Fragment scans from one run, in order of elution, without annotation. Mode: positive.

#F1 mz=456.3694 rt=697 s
dominant (>50%) at m/z 171.014.
major (20-50%) at m/z 197.066	74.097.
minor (5-20%) at m/z 433.353	220.118	155.019	153.004.
trace (<5%) at m/z 240.740	181.071.

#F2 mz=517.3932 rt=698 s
dominant (>50%) at m/z 229.002	214.986.
major (20-50%) at m/z 517.390	247.012	232.997	213.007	197.012.
minor (5-20%) at m/z 257.032	255.053	248.990	241.038	239.059	231.016	230.980	228.978	225.043	198.991	74.097.

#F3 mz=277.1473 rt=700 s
dominant (>50%) at m/z 209.048.
major (20-50%) at m/z 251.095.
minor (5-20%) at m/z 91.058	73.047.
trace (<5%) at m/z 211.065.

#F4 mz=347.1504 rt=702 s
dominant (>50%) at m/z 174.128.
minor (5-20%) at m/z 347.155	332.221	224.219.
trace (<5%) at m/z 226.793.

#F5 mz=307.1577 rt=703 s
dominant (>50%) at m/z 229.002	214.986.
major (20-50%) at m/z 257.033	247.012	213.007	197.012.
minor (5-20%) at m/z 307.158	275.043	255.053	248.991	241.038	239.059	232.997	231.019	230.981	225.043	198.991.
trace (<5%) at m/z 283.085.

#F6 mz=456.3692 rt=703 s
dominant (>50%) at m/z 171.014.
major (20-50%) at m/z 197.067	155.019.
minor (5-20%) at m/z 219.744	153.003	74.097.

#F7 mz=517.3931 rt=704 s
dominant (>50%) at m/z 229.002.
major (20-50%) at m/z 517.392	247.011	214.986	213.007	197.012.
minor (5-20%) at m/z 257.032	255.053	241.037	239.059	232.995	231.017	230.981	228.978	225.043	224.229	198.991.
trace (<5%) at m/z 216.999.

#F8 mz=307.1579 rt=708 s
dominant (>50%) at m/z 229.002	214.986.
major (20-50%) at m/z 257.033	247.012	232.997	213.007	198.991	197.012.
minor (5-20%) at m/z 307.158	275.043	255.054	248.991	241.038	239.059	230.981	225.043	210.990.
trace (<5%) at m/z 231.018.

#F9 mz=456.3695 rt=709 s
dominant (>50%) at m/z 171.014.
major (20-50%) at m/z 197.066	155.019.
minor (5-20%) at m/z 153.003	74.097.
trace (<5%) at m/z 179.056.

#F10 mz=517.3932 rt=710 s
dominant (>50%) at m/z 229.002.
major (20-50%) at m/z 517.393	247.012	232.996	214.986	213.007	198.992.
minor (5-20%) at m/z 257.033	255.054	248.991	241.038	239.059	225.044	219.977	217.003	197.013	73.029.
trace (<5%) at m/z 231.018.

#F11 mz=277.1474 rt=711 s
dominant (>50%) at m/z 209.048.
major (20-50%) at m/z 251.095.
minor (5-20%) at m/z 235.169	91.058	73.048.
trace (<5%) at m/z 211.064.

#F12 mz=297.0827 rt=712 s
dominant (>50%) at m/z 283.031.
major (20-50%) at m/z 281.051	266.999	91.058	73.048.
minor (5-20%) at m/z 265.019	225.043	57.071.
trace (<5%) at m/z 95.086.

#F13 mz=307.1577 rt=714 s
dominant (>50%) at m/z 229.002	214.986.
major (20-50%) at m/z 257.033	247.012	232.997	213.007	198.991	197.012.
minor (5-20%) at m/z 307.157	275.043	255.054	248.991	241.038	239.059	230.981	225.043	210.991.
trace (<5%) at m/z 231.019.

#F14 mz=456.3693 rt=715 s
dominant (>50%) at m/z 171.014.
major (20-50%) at m/z 197.066	155.019.
minor (5-20%) at m/z 153.003	74.097.
trace (<5%) at m/z 179.056.

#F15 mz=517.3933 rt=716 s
dominant (>50%) at m/z 229.002.
major (20-50%) at m/z 517.391	247.013	232.996	214.986	213.007	197.012.
minor (5-20%) at m/z 275.043	257.033	255.054	248.991	241.038	239.058	231.016	230.980	225.043	198.991.
trace (<5%) at m/z 89.060.

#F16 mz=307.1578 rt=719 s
dominant (>50%) at m/z 229.002	214.986.
major (20-50%) at m/z 257.033	247.012	232.997	213.007	197.012.
minor (5-20%) at m/z 307.158	275.043	255.054	248.992	241.038	239.059	231.017	230.981	225.043	210.991	198.991.

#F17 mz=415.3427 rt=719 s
dominant (>50%) at m/z 171.014.
major (20-50%) at m/z 197.066	155.019.
minor (5-20%) at m/z 153.004.

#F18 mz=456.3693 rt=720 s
dominant (>50%) at m/z 171.014.
major (20-50%) at m/z 197.066	155.019.
minor (5-20%) at m/z 153.004	74.097.
trace (<5%) at m/z 433.352	181.071	179.055.

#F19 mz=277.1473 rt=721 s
dominant (>50%) at m/z 209.048.
major (20-50%) at m/z 251.095.
minor (5-20%) at m/z 91.058	73.048.
trace (<5%) at m/z 211.065.

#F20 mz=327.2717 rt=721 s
dominant (>50%) at m/z 95.016.
major (20-50%) at m/z 77.006.
minor (5-20%) at m/z 327.271	118.032	113.027.
trace (<5%) at m/z 95.086	81.071.

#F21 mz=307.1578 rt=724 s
dominant (>50%) at m/z 229.002	214.986.
major (20-50%) at m/z 247.012	213.007	197.012.
minor (5-20%) at m/z 307.157	257.033	255.054	248.992	241.038	239.059	232.997	231.017	230.981	225.043	198.991.
trace (<5%) at m/z 275.043	210.992.

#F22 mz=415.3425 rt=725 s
dominant (>50%) at m/z 171.014.
major (20-50%) at m/z 197.066	155.019.
minor (5-20%) at m/z 153.004	123.025.

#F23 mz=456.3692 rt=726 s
dominant (>50%) at m/z 171.014.
major (20-50%) at m/z 197.066	155.019.
minor (5-20%) at m/z 153.004	74.097.
trace (<5%) at m/z 433.353	181.071	179.056.

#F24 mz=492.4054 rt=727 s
dominant (>50%) at m/z 74.097.
major (20-50%) at m/z 218.000.
minor (5-20%) at m/z 466.856	375.399	303.350	182.810	119.980	101.084	57.071.

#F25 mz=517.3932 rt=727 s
dominant (>50%) at m/z 229.002	214.986.
major (20-50%) at m/z 517.388	247.012	232.997	213.007	198.991	197.012.
minor (5-20%) at m/z 275.043	257.033	255.053	248.991	241.038	239.059	231.017	230.981	225.043	218.903.

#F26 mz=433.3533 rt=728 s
dominant (>50%) at m/z 171.014.
major (20-50%) at m/z 197.066	155.019.
minor (5-20%) at m/z 218.165	181.072	179.055	153.004	149.023	85.102	71.086	57.071.
trace (<5%) at m/z 218.139.

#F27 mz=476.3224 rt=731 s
dominant (>50%) at m/z 74.097.
minor (5-20%) at m/z 218.192	57.071.

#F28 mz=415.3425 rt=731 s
dominant (>50%) at m/z 171.014.
major (20-50%) at m/z 155.019.
minor (5-20%) at m/z 197.066	153.004	123.024.

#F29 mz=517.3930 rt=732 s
dominant (>50%) at m/z 229.002.
major (20-50%) at m/z 517.391	247.012	214.986	213.007	197.012.
minor (5-20%) at m/z 275.043	257.033	255.054	248.990	241.039	239.059	232.997	230.981	225.043	217.818	217.002	198.991.

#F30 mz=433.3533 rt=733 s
dominant (>50%) at m/z 171.014.
major (20-50%) at m/z 197.066	155.019.
minor (5-20%) at m/z 153.004	149.023	71.086.
trace (<5%) at m/z 433.355	179.056	85.102	57.071.

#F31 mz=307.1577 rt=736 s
dominant (>50%) at m/z 229.002	214.986.
major (20-50%) at m/z 247.012	213.007	197.012.
minor (5-20%) at m/z 307.158	275.043	257.033	255.054	248.991	241.038	239.059	232.997	230.981	225.043	198.991.
trace (<5%) at m/z 231.017.

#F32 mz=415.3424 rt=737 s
dominant (>50%) at m/z 171.014.
major (20-50%) at m/z 155.019.
minor (5-20%) at m/z 197.066	153.004.
trace (<5%) at m/z 217.125	123.025.

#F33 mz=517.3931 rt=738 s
dominant (>50%) at m/z 229.002	214.986.
major (20-50%) at m/z 517.392	247.012	213.007	197.012.
minor (5-20%) at m/z 257.033	255.054	248.992	241.038	239.059	232.997	230.980	225.044	217.835	198.991.
trace (<5%) at m/z 275.043	231.018.

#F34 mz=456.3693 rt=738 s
dominant (>50%) at m/z 171.014.
major (20-50%) at m/z 197.066	155.019.
minor (5-20%) at m/z 153.004.
trace (<5%) at m/z 218.894	179.056	74.097.

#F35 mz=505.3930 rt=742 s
dominant (>50%) at m/z 209.048.
major (20-50%) at m/z 251.095	217.763.
minor (5-20%) at m/z 505.393	484.506	350.136	303.336	119.133	92.036	91.058	74.097.

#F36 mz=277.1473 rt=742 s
dominant (>50%) at m/z 209.048.
minor (5-20%) at m/z 251.095	91.058	73.047.

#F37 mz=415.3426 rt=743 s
dominant (>50%) at m/z 171.014.
major (20-50%) at m/z 197.066	155.019.
minor (5-20%) at m/z 153.004.

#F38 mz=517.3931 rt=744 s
dominant (>50%) at m/z 229.002	214.986.
major (20-50%) at m/z 517.392	247.012	232.997	213.007	197.012.
minor (5-20%) at m/z 275.043	257.033	255.054	248.992	241.038	239.058	231.018	230.981	225.043	217.003	198.991.

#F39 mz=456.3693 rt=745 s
dominant (>50%) at m/z 171.014.
major (20-50%) at m/z 197.066	155.019.
minor (5-20%) at m/z 153.004.
trace (<5%) at m/z 433.352.

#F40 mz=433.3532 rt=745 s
dominant (>50%) at m/z 171.014.
major (20-50%) at m/z 197.066	155.019.
minor (5-20%) at m/z 433.352	218.157	153.003	71.086.
trace (<5%) at m/z 181.071	179.056	149.024	57.071.

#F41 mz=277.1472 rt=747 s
dominant (>50%) at m/z 209.048.
minor (5-20%) at m/z 251.095	91.058	73.047.

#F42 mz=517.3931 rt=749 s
dominant (>50%) at m/z 229.002	214.986.
major (20-50%) at m/z 517.393	247.012	232.997	213.007	198.991	197.012.
minor (5-20%) at m/z 257.033	255.054	248.992	241.037	239.059	231.018	230.981	225.043.
trace (<5%) at m/z 218.199	217.002.

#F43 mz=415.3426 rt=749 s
dominant (>50%) at m/z 171.014.
major (20-50%) at m/z 197.066	155.019.
minor (5-20%) at m/z 153.004.

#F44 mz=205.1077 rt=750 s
dominant (>50%) at m/z 171.014.
major (20-50%) at m/z 155.019.
minor (5-20%) at m/z 197.066	153.004.

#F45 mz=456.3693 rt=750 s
dominant (>50%) at m/z 171.014.
major (20-50%) at m/z 197.066	155.019.
minor (5-20%) at m/z 153.004.
trace (<5%) at m/z 433.352	181.071.

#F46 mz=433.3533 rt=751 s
dominant (>50%) at m/z 171.014.
major (20-50%) at m/z 197.066	155.019.
minor (5-20%) at m/z 433.353	218.902	179.056	153.004	71.086	57.071.
trace (<5%) at m/z 149.024.

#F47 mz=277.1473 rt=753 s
dominant (>50%) at m/z 209.048.
minor (5-20%) at m/z 251.095	91.058	73.048.
trace (<5%) at m/z 211.064.

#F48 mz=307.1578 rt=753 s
dominant (>50%) at m/z 229.002	214.986.
major (20-50%) at m/z 247.012	213.007	198.991	197.012.
minor (5-20%) at m/z 307.157	275.044	257.033	255.054	241.038	239.059	232.997	231.018	230.982	225.043.
trace (<5%) at m/z 210.992.

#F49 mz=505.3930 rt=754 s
dominant (>50%) at m/z 209.048.
major (20-50%) at m/z 251.095	217.770.
minor (5-20%) at m/z 505.390	461.327	303.318	211.064	91.058	74.097.
trace (<5%) at m/z 486.839	80.963.

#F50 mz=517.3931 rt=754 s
dominant (>50%) at m/z 229.002.
major (20-50%) at m/z 517.392	247.012	232.997	214.986	213.007	198.991	197.012.
minor (5-20%) at m/z 257.033	255.053	248.992	241.038	239.059	231.018	230.981	225.043	217.002.
trace (<5%) at m/z 275.044.

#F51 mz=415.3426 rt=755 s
dominant (>50%) at m/z 171.014.
major (20-50%) at m/z 155.019.
minor (5-20%) at m/z 197.066	153.004.

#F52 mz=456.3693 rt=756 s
dominant (>50%) at m/z 171.014.
major (20-50%) at m/z 197.066	155.019.
minor (5-20%) at m/z 153.004.
trace (<5%) at m/z 179.056.

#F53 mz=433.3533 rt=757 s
dominant (>50%) at m/z 171.014.
major (20-50%) at m/z 197.066	155.019.
minor (5-20%) at m/z 433.353	153.004	71.086.
trace (<5%) at m/z 218.916	149.023	57.071.

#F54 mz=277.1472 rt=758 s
dominant (>50%) at m/z 209.048.
minor (5-20%) at m/z 251.095	91.058	73.048.
trace (<5%) at m/z 211.064.

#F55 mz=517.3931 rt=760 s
dominant (>50%) at m/z 229.002.
major (20-50%) at m/z 517.392	247.012	232.997	214.986	213.007	197.012.
minor (5-20%) at m/z 275.042	257.033	255.054	248.992	241.038	239.059	230.981	225.044	198.991.
trace (<5%) at m/z 231.019	217.002.

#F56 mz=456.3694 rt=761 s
dominant (>50%) at m/z 171.014.
major (20-50%) at m/z 197.066	155.019.
minor (5-20%) at m/z 153.004.
trace (<5%) at m/z 179.055.

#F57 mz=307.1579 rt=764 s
dominant (>50%) at m/z 229.002.
major (20-50%) at m/z 257.033	247.012	232.997	214.986	213.007	197.012.
minor (5-20%) at m/z 307.158	275.044	267.091	255.054	248.991	241.038	239.059	231.019	230.982	225.043	198.991.

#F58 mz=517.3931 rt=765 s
dominant (>50%) at m/z 229.002	214.986.
major (20-50%) at m/z 517.393	247.012	213.007	197.012.
minor (5-20%) at m/z 275.043	257.033	255.054	248.992	241.038	239.059	232.997	231.018	230.982	225.044	198.991.
trace (<5%) at m/z 217.003.

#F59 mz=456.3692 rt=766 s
dominant (>50%) at m/z 171.014.
major (20-50%) at m/z 197.066	155.019.
minor (5-20%) at m/z 153.004.

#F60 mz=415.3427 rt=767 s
dominant (>50%) at m/z 171.014.
major (20-50%) at m/z 197.066	155.019.
minor (5-20%) at m/z 153.004.

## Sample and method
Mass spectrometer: Q Exactive HF
Study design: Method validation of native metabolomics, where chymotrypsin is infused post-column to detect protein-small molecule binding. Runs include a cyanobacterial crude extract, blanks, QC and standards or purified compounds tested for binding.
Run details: run type: pooled QC; method: native setup
Study: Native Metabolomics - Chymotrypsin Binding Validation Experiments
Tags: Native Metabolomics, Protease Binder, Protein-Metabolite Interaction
